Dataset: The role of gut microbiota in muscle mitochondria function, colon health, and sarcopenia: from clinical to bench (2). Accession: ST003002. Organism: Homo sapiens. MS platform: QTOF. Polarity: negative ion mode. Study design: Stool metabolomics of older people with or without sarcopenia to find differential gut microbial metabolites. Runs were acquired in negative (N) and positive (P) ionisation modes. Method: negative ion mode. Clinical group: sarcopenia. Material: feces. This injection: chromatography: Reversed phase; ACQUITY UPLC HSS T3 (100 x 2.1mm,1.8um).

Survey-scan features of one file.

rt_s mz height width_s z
279 359.207 3.7e2 17 -
279 983.990 3.6e2 28 -
279 97.961 3.1e2 9 -
280 223.841 7.2e2 38 -
280 217.850 4.5e2 8 -
280 331.129 4.2e2 2 -
280 241.108 4.1e2 3 -
280 174.056 3.8e2 2 -
280 201.889 3.3e2 3 -
280 101.061 3.2e2 4 -
280 375.202 6.0e2 7 -
280 194.956 3.0e2 3 -
281 130.066 8.3e2 3 -
281 144.045 3.7e2 2 -
281 187.861 3.5e2 15 -
281 297.097 8.8e2 3 -
281 222.831 6.6e2 20 -
281 253.827 3.7e2 7 -
282 491.226 6.0e2 3 -
282 357.190 4.2e2 7 -
282 287.149 6.6e2 4 -
282 214.145 3.5e2 2 -
282 452.118 3.4e2 2 -
283 168.887 2.6e2 3 -
283 689.283 4.9e2 4 -
283 225.112 4.5e2 2 -
283 406.207 3.5e2 7 -
284 654.311 8.4e2 5 1
284 713.280 6.5e2 5 -
284 239.129 4.7e2 5 -
284 661.286 3.7e2 3 -
284 549.344 9.8e2 4 -
284 367.988 9.6e2 3 -
284 678.308 9.3e2 5 1
284 615.313 6.2e2 5 -
284 694.275 5.3e2 5 -
284 651.289 4.9e2 4 -
284 603.319 4.8e2 5 -
284 652.294 4.7e2 4 -
284 369.985 4.5e2 2 -
284 627.337 3.8e2 3 -
284 627.292 3.5e2 3 -
284 609.327 3.1e2 4 -
285 380.146 1.1e3 3 -
285 257.130 6.8e2 6 -
285 155.107 7.4e2 5 -
285 405.154 5.9e2 2 -
285 189.956 3.7e2 19 -
286 315.125 3.9e2 2 -
286 271.154 4.5e2 9 -
287 387.183 7.8e2 7 -
288 261.077 7.2e2 3 -
288 127.871 3.3e2 9 -
288 384.176 1.1e3 3 -
288 291.171 1.1e3 3 -
288 913.504 9.2e2 2 1
288 150.092 6.1e2 2 -
288 341.148 5.6e2 3 -
288 215.071 4.7e2 4 -
288 480.006 4.6e2 2 -
288 404.143 4.5e2 2 -
288 187.861 4.2e2 10 -
288 465.823 4.2e2 2 -
288 482.004 4.0e2 2 -
288 377.123 3.9e2 3 -
288 357.192 2.9e2 3 -
289 500.239 4.3e2 4 -
289 335.183 4.2e2 2 -
289 336.155 2.6e2 3 -
289 303.171 5.1e2 3 -
289 359.155 5.1e2 3 -
289 307.165 4.6e2 4 -
289 419.147 3.5e2 5 -
290 601.303 5.0e2 5 -
290 173.013 2.7e2 12 -
290 317.196 7.8e2 3 -
291 470.229 4.3e2 2 -
291 238.108 4.1e2 3 -
291 177.845 5.4e2 13 -
291 259.061 4.3e2 4 -
292 194.956 3.4e2 8 -
292 256.821 3.2e2 24 -
293 113.097 7.0e2 32 -
293 439.969 5.5e2 3 -
293 258.819 3.7e2 15 -
293 187.135 2.7e2 3 -
293 473.948 1.2e3 4 -
293 358.093 9.2e2 5 -
293 427.100 6.4e2 4 -
293 477.942 3.7e2 2 -
294 333.181 1.0e3 6 -
294 437.972 9.5e2 3 -
294 411.075 5.1e2 2 -
294 403.181 4.8e2 2 -
294 414.167 7.5e2 10 -
294 271.155 3.1e2 3 -
295 470.228 3.6e2 3 -
295 201.025 3.6e2 6 -
295 349.175 1.1e3 6 -
295 301.144 5.0e2 2 -
296 502.254 4.3e2 2 -
296 364.139 3.9e2 2 -
296 166.866 3.7e2 14 -
297 459.169 3.4e2 4 -
297 373.185 3.1e2 2 -
297 577.231 1.0e3 3 -
297 243.160 4.2e2 6 -
297 564.240 4.0e2 2 -
297 351.191 3.8e2 4 -
297 472.243 3.5e2 2 -
297 281.248 3.4e2 7 -
298 428.203 9.9e2 3 -
298 465.285 6.3e2 2 -
298 526.048 4.1e2 5 -
299 385.168 6.2e2 4 -
299 272.092 4.3e2 2 -
299 319.190 1.1e3 3 -
299 579.246 8.3e2 3 -
299 139.113 4.3e2 9 -
300 359.206 4.4e2 14 -
300 981.015 3.5e2 23 -
300 503.336 3.4e2 3 -
300 127.871 3.0e2 4 -
301 391.870 1.0e3 4 -
301 341.195 2.8e2 2 -
301 113.989 2.8e2 15 -
302 223.096 6.0e2 4 -
302 325.977 4.5e2 5 -
302 363.949 4.4e2 4 -
302 183.103 8.3e2 3 -
302 351.134 5.4e2 3 -
302 257.139 4.5e2 11 -
302 217.850 3.7e2 8 -
303 603.318 7.5e2 7 -
303 247.155 3.5e2 15 -
304 355.223 8.9e2 7 -
304 599.212 6.3e2 2 -
304 606.125 5.8e2 3 -
304 579.188 4.9e2 2 -
304 187.134 2.8e2 4 -
304 564.240 1.1e3 3 -
304 593.255 1.0e3 3 1
304 604.128 9.7e2 3 -
304 644.099 6.7e2 3 -
304 580.206 5.4e2 3 -
304 371.170 4.1e2 4 -
305 537.221 4.2e2 3 -
305 353.926 3.5e2 2 -
306 357.191 4.3e2 12 -
306 273.170 6.7e2 9 -
306 127.871 3.8e2 14 -
307 243.160 4.4e2 46 -
307 301.165 3.7e2 4 -
308 359.170 7.2e2 4 -
308 253.827 3.4e2 8 -
308 119.947 3.1e2 15 -
309 390.057 4.4e2 2 -
309 427.099 9.3e2 3 -
309 304.077 9.0e2 3 -
309 437.972 6.6e2 3 -
309 401.995 6.2e2 3 -
309 179.841 4.8e2 64 -
309 317.149 3.5e2 11 -
310 528.279 1.2e3 3 -
310 374.087 8.9e2 3 -
310 447.204 7.5e2 3 -
310 473.948 6.5e2 2 -
310 311.092 6.3e2 3 -
310 501.261 5.6e2 2 -
310 439.969 4.9e2 2 -
310 113.989 3.1e2 6 -
310 201.025 3.9e2 18 -
310 415.178 3.8e2 3 -
310 427.232 3.3e2 10 -
310 341.196 2.8e2 5 -
311 115.077 1.1e3 3 -
312 122.894 3.2e2 7 -
312 399.185 7.0e2 4 -
312 297.983 5.5e2 25 -
312 173.082 4.3e2 7 -
312 211.946 3.6e2 14 -
313 983.990 3.7e2 18 -
314 217.850 4.5e2 52 -
314 299.979 3.9e2 9 -
314 194.956 3.2e2 8 -
314 173.013 3.1e2 8 -
314 273.170 3.7e2 3 -
315 477.248 1.1e3 3 -
315 268.953 3.2e2 10 -
315 168.030 7.4e2 10 -
315 158.847 4.4e2 35 -
316 463.268 5.5e2 3 -
316 213.113 4.9e2 22 -
316 341.196 4.1e2 17 -
316 323.186 7.5e2 3 -
316 166.866 4.4e2 13 -
317 407.279 5.9e2 3 -
317 537.342 3.4e2 2 -
317 601.302 3.0e2 5 -
317 363.944 2.8e2 2 -
318 385.185 9.7e2 4 -
318 357.191 3.7e2 7 -
318 289.915 4.2e2 2 -
318 257.138 3.4e2 2 -
319 626.353 1.1e3 3 1
319 288.040 8.9e2 3 -
319 212.054 7.0e2 2 -
319 353.128 6.6e2 2 -
319 287.918 5.6e2 2 -
319 185.035 5.2e2 2 -
319 115.077 1.2e3 3 -
319 393.194 1.1e3 4 -
319 421.258 5.0e2 3 -
320 521.347 4.9e2 3 -
320 268.953 4.0e2 8 -
320 313.165 4.3e2 7 -
320 289.191 3.5e2 2 -
320 430.226 2.9e2 2 -
321 310.024 9.0e2 3 -
321 321.110 8.8e2 2 -
321 269.009 5.0e2 3 -
321 285.980 3.3e2 2 -
321 110.984 2.2e2 2 -
321 515.240 1.2e3 3 1
321 234.038 1.2e3 3 -
321 307.050 9.9e2 4 -
321 309.902 9.5e2 4 -
321 207.020 8.8e2 3 -
321 577.230 8.8e2 3 1
321 501.246 5.5e2 3 -
321 283.004 4.7e2 2 -
321 285.035 4.7e2 2 -
321 587.325 4.6e2 4 -
321 312.998 4.4e2 2 -
321 387.200 3.7e2 2 -
322 311.898 8.4e2 4 -
322 291.936 4.3e2 3 -
322 580.206 4.1e2 2 -
322 105.071 2.8e2 2 -
323 607.309 3.2e2 3 -
323 488.099 5.0e2 2 -
324 355.169 7.5e2 4 -
324 484.025 5.0e2 2 -
324 241.144 4.2e2 52 -
324 415.178 3.3e2 4 -
324 194.956 3.2e2 3 -
325 281.247 3.2e2 3 -
325 343.212 6.9e2 9 -
325 256.822 4.8e2 56 -
325 249.977 3.1e2 12 -
326 407.280 8.2e2 3 -
326 981.014 3.1e2 3 -
326 220.846 5.2e2 66 -
327 170.885 4.1e2 38 -
327 357.190 3.4e2 6 -
328 195.767 4.6e2 4 -
328 527.267 3.8e2 3 -
328 515.267 3.7e2 2 -
328 983.990 3.7e2 14 -
328 166.866 3.5e2 6 -
328 296.114 6.9e2 3 -
328 110.984 2.9e2 5 -
328 261.813 2.8e2 10 -
328 218.006 2.5e2 3 -
330 462.285 3.4e2 2 -
330 211.000 2.6e2 6 -
330 259.155 3.9e2 3 -
330 608.340 2.6e2 2 -
331 345.227 4.8e2 4 -
331 215.129 3.2e2 3 -
331 357.157 9.4e2 3 -
331 384.176 9.0e2 3 1
331 319.166 8.7e2 4 -
331 413.166 4.2e2 2 -
331 407.279 4.1e2 2 -
331 409.184 2.8e2 4 -
332 368.181 5.1e2 2 -
332 116.908 3.7e2 3 -
332 261.170 3.5e2 8 -
333 587.324 7.1e2 4 -
333 441.243 4.9e2 3 -
333 315.159 6.0e2 3 -
333 981.015 3.7e2 5 -
334 268.953 5.0e2 7 -
334 474.122 3.4e2 2 -
334 397.221 2.7e2 5 -
335 438.998 4.2e2 2 -
335 279.159 9.2e2 3 -
335 437.000 4.0e2 2 -
335 401.024 3.8e2 2 -
335 383.206 3.7e2 12 -
335 411.237 3.4e2 16 -
336 312.137 5.2e2 2 -
336 427.232 3.2e2 14 -
337 335.197 6.6e2 2 -
337 237.110 3.6e2 2 -
337 585.307 3.5e2 3 -
337 315.180 7.1e2 5 -
337 197.118 7.0e2 3 -
337 339.992 4.9e2 3 -
337 983.989 3.4e2 8 -
338 369.227 3.2e2 10 -
338 129.092 1.1e3 39 -
338 261.813 2.8e2 3 -
338 177.845 4.3e2 17 -
338 173.013 3.8e2 19 -
339 172.994 8.2e2 4 -
339 436.160 7.0e2 3 -
339 327.217 4.5e2 9 -
339 487.235 3.1e2 3 -
339 391.176 1.0e3 3 -
339 201.834 9.1e2 58 -
339 403.268 7.0e2 6 -
339 430.225 3.6e2 3 -
339 216.880 3.1e2 7 -
340 253.827 3.3e2 24 -
341 222.831 5.5e2 105 -
341 423.274 4.6e2 2 -
341 127.113 9.7e2 24 -
342 434.144 5.4e2 2 -
342 119.947 4.0e2 34 -
342 257.175 3.8e2 9 -
343 413.254 4.3e2 7 -
343 269.175 5.3e2 3 -
343 363.941 3.4e2 5 -
343 255.159 3.1e2 5 -
344 187.097 4.5e2 8 -
344 397.221 3.1e2 2 -
344 364.940 1.0e3 4 -
344 218.079 7.7e2 3 -
344 366.938 6.8e2 3 -
344 241.086 5.9e2 2 -
344 160.110 5.4e2 2 -
344 183.139 5.2e2 2 -
345 443.256 7.5e2 4 -
345 220.095 4.3e2 2 -
345 203.093 4.2e2 2 -
346 193.816 5.5e2 230 -
346 158.847 3.4e2 16 -
346 433.244 3.0e2 2 -
346 453.247 2.9e2 5 -
346 283.118 6.1e2 2 -
346 110.984 3.0e2 5 -
347 393.193 4.0e2 11 -
348 455.263 2.9e2 7 -
348 413.200 2.9e2 2 -
348 395.243 2.5e2 4 -
349 434.144 6.7e2 3 -
350 411.237 3.6e2 8 -
350 457.953 9.0e2 3 -
350 421.977 8.0e2 3 -
350 429.194 4.7e2 2 -
350 194.956 3.9e2 26 -
350 197.930 3.2e2 11 -
351 459.951 8.5e2 3 -
351 443.256 8.2e2 3 -
351 423.974 6.1e2 2 -
351 551.267 3.8e2 2 -
352 262.620 1.2e3 3 -
352 526.246 1.0e3 3 1
352 315.159 5.8e2 2 -
352 405.264 3.7e2 2 -
353 263.125 4.5e2 4 -
353 179.841 3.5e2 10 -
353 610.357 7.7e2 3 -
354 177.845 3.8e2 10 -
354 253.827 3.1e2 4 -
355 339.181 3.3e2 16 -
355 587.324 3.1e2 5 -
355 413.254 2.4e2 4 -
355 257.175 4.9e2 39 -
355 216.880 3.5e2 8 -
356 582.106 4.2e2 2 -
356 363.942 3.5e2 6 -
356 519.110 3.0e2 2 -
356 211.946 6.4e2 7 -
356 173.013 3.7e2 14 -
356 397.222 2.6e2 3 -
357 166.865 4.7e2 29 -
357 173.118 2.7e2 3 -
357 254.948 2.7e2 5 -
357 245.895 4.7e2 37 -
358 258.819 4.5e2 58 -
358 437.253 3.9e2 20 -
358 323.185 3.8e2 3 -
358 253.827 3.1e2 3 -
358 218.876 2.4e2 4 -
359 426.065 4.4e2 2 -
359 429.247 3.2e2 5 -
359 520.908 2.8e2 5 -
360 201.802 9.1e2 166 -
360 584.249 6.8e2 3 -
360 241.144 3.5e2 7 -
360 343.212 3.3e2 5 -
360 522.259 9.5e2 3 -
360 546.303 6.5e2 3 -
360 951.589 5.2e2 2 -
360 564.225 5.1e2 2 -
361 393.194 4.1e2 3 -
362 394.243 3.9e2 4 -
